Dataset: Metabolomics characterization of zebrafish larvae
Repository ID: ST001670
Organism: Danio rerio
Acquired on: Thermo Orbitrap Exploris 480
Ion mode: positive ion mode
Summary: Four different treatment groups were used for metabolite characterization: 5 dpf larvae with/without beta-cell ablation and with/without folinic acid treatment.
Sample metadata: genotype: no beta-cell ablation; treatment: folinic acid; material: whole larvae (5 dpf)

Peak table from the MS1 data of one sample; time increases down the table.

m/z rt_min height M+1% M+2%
294.264 2.35 3.3e5 - -
278.248 2.35 2.8e5 - -
253.143 2.35 2.5e5 - -
552.307 2.35 2.0e5 - -
212.118 2.35 1.7e5 - -
758.625 2.35 1.6e5 - -
229.180 2.35 1.6e5 - -
240.196 2.35 1.5e5 - -
803.676 2.35 1.5e5 - -
546.364 2.35 1.4e5 - -
261.221 2.35 1.4e5 - -
370.122 2.35 1.2e5 - -
190.071 2.35 1.2e5 - -
184.060 2.35 1.2e5 - -
203.179 2.35 1.2e5 - -
244.191 2.35 1.2e5 - -
163.112 2.35 1.1e5 - -
354.285 2.35 1.1e5 - -
165.164 2.35 1.1e5 - -
849.517 2.35 1.1e5 - -
149.132 2.35 1.1e5 - -
316.176 2.35 1.0e5 - -
191.179 2.35 1.0e5 - -
319.227 2.35 9.9e4 - -
324.202 2.35 9.9e4 - -
252.232 2.35 9.8e4 - -
163.148 2.35 8.7e4 - -
274.165 2.36 7.7e5 - -
330.058 2.36 5.9e5 17 -
226.180 2.36 3.3e5 - -
312.253 2.36 2.8e5 - -
277.237 2.36 2.0e5 - -
167.107 2.36 1.8e5 - -
400.233 2.36 1.8e5 - -
239.128 2.36 1.7e5 - -
197.117 2.36 1.5e5 - -
230.175 2.36 1.4e5 - -
338.163 2.36 1.3e5 - -
262.165 2.36 1.1e5 - -
251.237 2.36 9.7e4 - -
284.258 2.36 9.0e4 - -
183.078 2.37 7.8e5 - -
254.175 2.37 2.7e5 - -
246.170 2.37 2.4e5 - -
322.078 2.37 2.3e5 - -
253.155 2.37 2.3e5 - -
255.123 2.37 2.2e5 - -
123.080 2.37 2.2e5 - -
299.062 2.37 2.2e5 - -
292.121 2.37 2.1e5 - -
193.122 2.37 2.1e5 - -
324.290 2.37 2.1e5 - -
161.132 2.37 2.0e5 - -
241.143 2.37 1.9e5 - -
181.122 2.37 1.6e5 - -
370.332 2.37 1.6e5 - -
297.170 2.37 1.4e5 - -
351.238 2.37 1.4e5 - -
310.222 2.37 1.3e5 - -
386.254 2.37 1.3e5 - -
612.628 2.37 1.3e5 - -
341.316 2.37 1.2e5 - -
149.045 2.37 1.2e5 - -
868.513 2.37 1.2e5 74 -
320.207 2.37 1.2e5 - -
315.253 2.37 1.1e5 - -
295.154 2.37 1.1e5 - -
339.217 2.37 1.0e5 - -
121.101 2.37 1.0e5 - -
338.290 2.37 1.0e5 - -
239.139 2.37 1.0e5 - -
281.247 2.37 9.5e4 - -
95.086 2.37 9.4e4 - -
281.138 2.37 9.4e4 - -
182.081 2.37 8.7e4 - -
147.117 2.37 8.2e4 - -
308.280 2.38 3.8e5 - -
445.120 2.38 3.7e5 38 26
401.309 2.38 2.3e5 - -
352.307 2.38 2.1e5 - -
293.196 2.38 1.6e5 - -
221.154 2.38 1.6e5 - -
437.374 2.38 1.4e5 - -
558.421 2.38 1.2e5 - -
304.175 2.38 1.2e5 - -
143.107 2.38 1.1e5 - -
230.139 2.38 1.0e5 - -
195.102 2.38 9.9e4 - -
219.174 2.38 8.8e4 - -
171.102 2.38 8.2e4 - -
324.274 2.38 8.2e4 - -
460.194 2.38 7.7e4 - -
291.253 2.39 2.5e5 - -
179.064 2.39 2.1e5 - -
279.093 2.39 1.7e5 - -
263.237 2.39 1.6e5 - -
590.390 2.39 1.6e5 - -
271.154 2.39 1.5e5 - -
382.280 2.39 1.4e5 - -
284.222 2.39 1.3e5 - -
224.063 2.39 1.3e5 - -
420.278 2.39 1.2e5 - -
251.128 2.39 1.2e5 - -
502.374 2.39 1.1e5 - -
173.165 2.39 1.1e5 - -
227.201 2.39 1.1e5 - -
335.280 2.39 1.1e5 - -
235.133 2.39 9.7e4 - -
257.138 2.39 9.0e4 - -
256.191 2.39 7.7e4 - -
637.306 2.41 6.4e5 40 -
239.164 2.41 4.3e5 - -
301.119 2.41 3.2e5 - -
522.249 2.41 2.8e5 38 -
197.154 2.41 2.7e5 - -
484.384 2.41 2.7e5 34 -
440.358 2.41 2.7e5 - -
269.211 2.41 2.5e5 - -
179.143 2.41 2.5e5 - -
396.332 2.41 2.2e5 - -
243.159 2.41 2.2e5 - -
257.175 2.41 2.0e5 - -
302.196 2.41 2.0e5 - -
225.148 2.41 1.9e5 - -
422.130 2.41 1.9e5 - -
260.149 2.41 1.8e5 - -
223.133 2.41 1.7e5 - -
318.191 2.41 1.7e5 - -
167.055 2.41 1.7e5 - -
286.165 2.41 1.7e5 - -
500.380 2.41 1.7e5 - -
366.194 2.41 1.7e5 - -
350.305 2.41 1.7e5 - -
207.138 2.41 1.6e5 - -
370.295 2.41 1.6e5 - -
179.107 2.41 1.6e5 - -
153.091 2.41 1.6e5 - -
314.269 2.41 1.5e5 - -
260.186 2.41 1.5e5 - -
165.127 2.41 1.4e5 - -
98.059 2.41 1.4e5 - -
428.231 2.41 1.4e5 - -
300.110 2.41 1.3e5 - -
414.322 2.41 1.3e5 - -
332.207 2.41 1.3e5 - -
284.084 2.41 1.2e5 - -
248.059 2.41 1.2e5 - -
177.127 2.41 1.2e5 - -
373.140 2.41 1.1e5 - -
285.170 2.41 1.1e5 - -
299.103 2.41 1.1e5 - -
188.128 2.41 1.1e5 - -
336.148 2.41 9.8e4 - -
219.138 2.41 9.8e4 - -
526.244 2.41 9.5e4 - -
281.051 2.41 9.4e4 - -
368.210 2.41 9.3e4 - -
714.469 2.41 9.1e4 - -
315.180 2.41 8.7e4 - -
664.463 2.42 7.0e5 39 11
278.142 2.42 2.9e5 - -
212.165 2.42 2.6e5 - -
269.138 2.42 2.5e5 - -
356.073 2.42 2.1e5 - -
409.133 2.42 1.9e5 - -
183.138 2.42 1.8e5 - -
216.159 2.42 1.7e5 - -
430.280 2.42 1.6e5 - -
308.153 2.42 1.3e5 - -
244.227 2.42 1.2e5 - -
305.269 2.42 1.2e5 - -
384.148 2.42 1.2e5 - -
151.112 2.42 1.1e5 - -
310.168 2.42 1.1e5 - -
170.118 2.42 1.1e5 - -
546.401 2.42 1.1e5 - -
708.489 2.43 4.4e5 44 -
272.149 2.43 4.4e5 - -
292.158 2.43 2.9e5 - -
288.181 2.43 1.7e5 - -
242.175 2.43 1.4e5 - -
288.253 2.43 1.3e5 - -
806.497 2.43 1.3e5 - -
458.347 2.43 1.2e5 - -
640.465 2.43 8.6e4 - -
634.417 2.43 8.3e4 - -
508.233 2.43 7.8e4 - -
446.095 2.44 4.2e5 20 -
832.512 2.44 4.0e5 51 -
316.212 2.44 3.8e5 21 -
528.411 2.44 2.7e5 36 -
263.164 2.44 2.0e5 - -
540.437 2.44 1.9e5 - -
322.295 2.44 1.8e5 - -
290.196 2.44 1.6e5 - -
213.112 2.44 1.6e5 - -
467.254 2.44 1.2e5 - -
381.312 2.44 1.1e5 - -
230.048 2.44 1.1e5 - -
671.503 2.44 9.5e4 - -
669.488 2.44 8.9e4 - -
281.175 2.45 3.3e5 - -
442.338 2.45 3.2e5 - -
324.238 2.45 3.1e5 - -
752.515 2.45 2.9e5 48 -
335.294 2.45 2.8e5 - -
344.134 2.45 1.8e5 - -
796.543 2.45 1.7e5 49 -
198.149 2.45 1.2e5 - -
554.238 2.45 1.1e5 - -
327.174 2.45 9.7e4 - -
115.075 2.45 9.0e4 - -
496.244 2.45 8.0e4 - -
230.211 2.46 5.4e5 - -
313.085 2.46 3.2e5 - -
254.248 2.46 3.1e5 - -
572.437 2.46 2.3e5 - -
97.065 2.46 2.2e5 - -
540.259 2.46 1.4e5 - -
740.519 2.46 9.3e4 - -
240.159 2.46 8.7e4 - -
782.496 2.47 6.2e5 43 -
336.311 2.47 5.0e5 18 -
359.236 2.47 4.6e5 29 -
468.390 2.47 4.4e5 31 -
336.326 2.47 4.0e5 - -
517.331 2.47 3.3e5 - -
193.101 2.47 3.1e5 - -
208.170 2.47 2.7e5 - -
791.675 2.47 2.7e5 - -
319.284 2.47 2.5e5 - -
202.144 2.47 2.4e5 - -
474.307 2.47 2.3e5 - -
254.212 2.47 2.3e5 - -
272.222 2.47 2.2e5 - -
168.035 2.47 2.1e5 - -
647.503 2.47 2.1e5 - -
616.464 2.47 2.0e5 - -
599.625 2.47 2.0e5 - -
366.003 2.47 1.9e5 - -
579.318 2.47 1.8e5 - -
285.080 2.47 1.8e5 - -
790.672 2.47 1.7e5 - -
620.365 2.47 1.7e5 - -
822.594 2.47 1.6e5 - -
293.150 2.47 1.6e5 - -
660.490 2.47 1.5e5 - -
789.346 2.47 1.5e5 - -
862.630 2.47 1.5e5 - -
180.102 2.47 1.5e5 - -
704.517 2.47 1.5e5 - -
840.569 2.47 1.4e5 - -
860.616 2.47 1.4e5 - -
764.551 2.47 1.4e5 - -
598.621 2.47 1.4e5 - -
464.283 2.47 1.4e5 - -
852.604 2.47 1.4e5 - -
275.258 2.47 1.3e5 - -
553.303 2.47 1.2e5 - -
340.233 2.47 1.1e5 - -
896.631 2.47 1.1e5 - -
264.196 2.47 1.0e5 - -
369.206 2.47 1.0e5 - -
213.149 2.47 9.1e4 - -
187.133 2.47 8.8e4 - -
89.947 2.47 8.7e4 - -
834.601 2.48 8.0e5 51 24
424.363 2.48 5.6e5 20 -
77.039 2.48 4.1e5 - -
380.337 2.48 3.9e5 24 -
367.270 2.48 3.6e5 - -
792.518 2.48 3.4e5 31 -
621.488 2.48 3.4e5 63 -
319.068 2.48 3.3e5 - -
274.111 2.48 3.2e5 - -
303.073 2.48 3.2e5 - -
249.170 2.48 2.8e5 - -
290.160 2.48 2.7e5 - -
700.572 2.48 2.5e5 - -
89.835 2.48 2.2e5 - -
274.201 2.48 2.2e5 - -
363.311 2.48 2.1e5 - -
185.038 2.48 1.8e5 - -
283.154 2.48 1.7e5 - -
201.015 2.48 1.7e5 - -
181.159 2.48 1.7e5 - -
336.202 2.48 1.6e5 - -
778.569 2.48 1.5e5 58 -
304.081 2.48 1.5e5 - -
353.280 2.48 1.4e5 - -
866.621 2.48 1.3e5 - -
712.302 2.48 1.2e5 - -
524.228 2.48 1.2e5 - -
793.593 2.48 1.1e5 - -
830.495 2.48 1.1e5 - -
152.040 2.48 1.1e5 - -
676.499 2.48 1.0e5 - -
77.037 2.48 1.0e5 - -
119.060 2.48 9.7e4 - -
690.514 2.48 9.1e4 - -
632.473 2.48 8.2e4 - -
832.585 2.50 4.7e5 46 -
229.143 2.50 1.7e5 - -
371.004 2.50 1.1e5 - -
278.160 2.50 1.0e5 - -
301.165 2.50 1.0e5 - -
830.570 2.51 1.0e5 - -
390.313 2.51 1.0e5 - -
205.122 2.51 9.1e4 - -
352.335 2.51 7.9e4 - -
343.259 2.52 5.2e5 29 -
151.033 2.52 5.0e5 - -
290.142 2.52 2.5e5 - -
270.089 2.52 2.4e5 - -
792.591 2.52 2.2e5 - -
109.101 2.52 2.0e5 - -
170.046 2.52 1.1e5 - -
822.528 2.53 5.9e5 - -
512.416 2.53 4.3e5 29 -
455.051 2.53 3.5e5 - -
155.106 2.53 3.1e5 - -
600.469 2.53 2.8e5 35 -
339.264 2.53 2.6e5 - -
814.632 2.53 2.3e5 49 -
518.333 2.53 2.3e5 - -
251.139 2.53 1.6e5 - -
173.117 2.53 1.6e5 - -
561.536 2.53 1.3e5 - -
820.587 2.53 1.3e5 - -
784.510 2.53 1.2e5 - -
842.664 2.53 1.0e5 - -
804.554 2.53 1.0e5 - -
89.620 2.53 8.3e4 - -
816.648 2.54 7.2e5 46 17
857.517 2.54 7.2e5 63 -
358.089 2.54 6.3e5 19 -
780.554 2.54 5.6e5 40 -
556.442 2.54 3.6e5 32 -
792.552 2.54 2.2e5 48 -
100.063 2.54 2.1e5 - -
394.353 2.54 1.3e5 - -
526.432 2.54 1.3e5 - -
135.055 2.54 1.3e5 - -
720.526 2.54 1.0e5 - -
100.175 2.54 9.9e4 - -
97.172 2.54 9.8e4 - -
823.599 2.54 8.7e4 - -
346.223 2.54 7.8e4 - -
782.568 2.55 2.2e5 42 -
644.495 2.55 2.0e5 43 -
345.221 2.55 2.0e5 - -
484.375 2.55 1.9e5 - -
113.096 2.55 1.8e5 - -
482.405 2.55 1.8e5 - -
688.521 2.55 1.5e5 - -
750.537 2.55 1.3e5 - -
812.616 2.55 1.2e5 - -
482.301 2.55 1.1e5 - -
794.566 2.55 1.1e5 - -
748.531 2.55 1.1e5 - -
247.154 2.55 9.9e4 - -
802.632 2.55 9.6e4 - -
326.254 2.56 7.2e5 14 -
256.264 2.56 6.1e5 20 -
649.520 2.56 4.8e5 44 -
774.601 2.56 3.6e5 58 17
784.585 2.56 3.5e5 50 -
84.510 2.56 2.3e5 - -
350.326 2.56 2.0e5 - -
202.180 2.56 2.0e5 - -
438.379 2.56 1.4e5 - -
210.103 2.56 1.4e5 - -
329.244 2.56 1.3e5 - -
258.206 2.56 1.2e5 - -
570.458 2.56 1.2e5 - -
614.484 2.56 1.1e5 - -
182.154 2.56 9.2e4 - -
333.300 2.56 8.9e4 - -
344.228 2.56 8.8e4 - -
204.105 2.56 8.1e4 - -
257.222 2.57 6.8e5 19 -
240.196 2.57 2.5e5 - -
594.329 2.57 1.2e5 - -
300.202 2.57 1.1e5 - -
772.585 2.57 1.1e5 - -
84.622 2.57 1.0e5 - -
746.607 2.57 9.8e4 - -
239.149 2.57 7.8e4 - -
325.249 2.58 4.8e5 - -
568.313 2.58 1.9e5 - -
183.102 2.58 1.8e5 - -
242.211 2.58 1.1e5 - -
388.298 2.58 1.0e5 - -
764.518 2.58 1.0e5 - -
355.096 2.58 9.8e4 - -
257.995 2.60 3.5e5 - -
370.281 2.60 1.3e5 - -
562.359 2.60 1.2e5 - -
537.535 2.60 1.1e5 - -
188.082 2.61 7.5e5 11 -
